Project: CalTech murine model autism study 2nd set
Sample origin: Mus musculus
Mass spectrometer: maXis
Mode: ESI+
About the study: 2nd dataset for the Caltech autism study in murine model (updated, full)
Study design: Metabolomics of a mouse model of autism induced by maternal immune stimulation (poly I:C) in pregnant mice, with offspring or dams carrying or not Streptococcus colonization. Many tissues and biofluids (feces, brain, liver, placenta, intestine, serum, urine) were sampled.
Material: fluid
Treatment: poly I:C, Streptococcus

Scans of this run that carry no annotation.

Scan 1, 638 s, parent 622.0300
162.9599,9
186.9286,11
220.8903,9
229.9272,9
237.0259,11
242.9387,9
245.9396,9
267.9406,8
278.8274,8
284.8150,15
285.9497,12
290.9403,10
310.9218,8
315.9432,18
340.3510,10
518.8834,9
558.0040,16
562.8220,10
577.6100,12
619.3646,46
620.3561,33
622.0253,100

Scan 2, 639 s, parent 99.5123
74.9366,29
79.9943,32
88.0043,100
97.0082,89
97.9507,27
98.0092,44

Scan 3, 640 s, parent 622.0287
80.9486,16
162.9132,14
218.1541,10
247.9339,10
285.9508,15
287.9445,20
311.9744,11
342.7671,18
347.0571,11
393.1739,11
450.7513,10
536.7209,10
557.9069,12
558.0170,26
573.3511,15
574.3089,15
595.9638,10
618.9175,10
619.3638,39
619.8598,12
620.3976,25
622.0237,100

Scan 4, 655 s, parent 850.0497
184.8878,9
228.0261,10
250.1818,9
278.0022,8
317.9318,9
319.8867,8
339.9466,10
340.9223,9
376.8145,8
401.2339,9
402.7839,8
408.2501,10
560.5187,8
583.9702,8
675.9713,13
785.4789,7
808.0027,100
808.9960,30
814.9854,9
815.0307,11
815.1540,9
850.0487,41

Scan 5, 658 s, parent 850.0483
184.8790,6
190.8970,6
223.0707,6
233.1700,5
245.9401,8
257.9290,5
393.2387,5
409.2241,5
420.2437,5
438.7165,6
456.9275,5
457.2853,5
469.7038,7
563.9639,9
675.9850,13
679.4990,6
695.6390,6
773.5067,5
808.0015,100
809.0059,24
840.9601,6
848.5213,5

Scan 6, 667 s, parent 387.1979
80.9469,22
184.8869,8
190.9012,11
243.0617,6
251.1391,6
283.1527,9
285.2697,6
286.8070,8
299.2570,6
303.1598,6
304.3168,4
337.0012,7
340.7797,5
342.1970,6
349.2494,6
361.7992,6
380.8233,6
385.0659,7
385.2560,23
385.3370,6
385.4123,8
387.2031,100

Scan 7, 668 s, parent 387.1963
80.9482,27
105.1015,15
107.9676,11
135.0028,10
145.9524,11
161.0231,7
162.9991,8
184.8876,18
238.8485,10
283.1597,9
297.3383,9
299.1827,12
339.3457,10
341.1934,8
341.3544,9
342.2006,9
343.7699,7
345.8058,8
361.7805,15
385.2480,32
385.2921,24
387.1996,100

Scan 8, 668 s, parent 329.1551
98.9895,10
117.9591,10
211.8909,9
212.8732,13
218.9130,11
222.8490,10
228.8946,14
235.8947,11
263.8903,16
264.8912,10
265.8940,10
267.0078,10
267.8650,11
281.8655,12
281.9009,51
284.8140,20
286.8993,18
287.8924,10
326.3699,11
327.1271,10
327.1600,13
329.1591,100

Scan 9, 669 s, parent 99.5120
92.9465,10
97.0095,100

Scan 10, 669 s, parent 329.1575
80.9486,12
98.9833,13
107.9663,9
143.0003,10
162.9017,12
207.8898,11
222.8655,11
232.8611,10
245.8790,24
246.8868,12
258.8849,24
262.8932,12
264.8961,13
280.8452,10
281.9006,22
282.9059,9
284.8084,23
286.1538,10
286.9080,29
302.8250,10
305.1958,15
329.1555,100

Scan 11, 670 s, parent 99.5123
88.0047,72
97.0101,100

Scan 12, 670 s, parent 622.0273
153.9351,9
171.1417,8
200.0718,9
229.0038,7
249.9944,8
284.8144,18
329.9591,8
368.6822,6
394.9976,9
410.7619,8
413.9595,14
424.6981,7
428.2565,8
505.5162,9
540.0171,8
558.0166,15
573.3577,11
574.3501,9
618.9019,11
619.3619,63
620.3690,10
622.0266,100
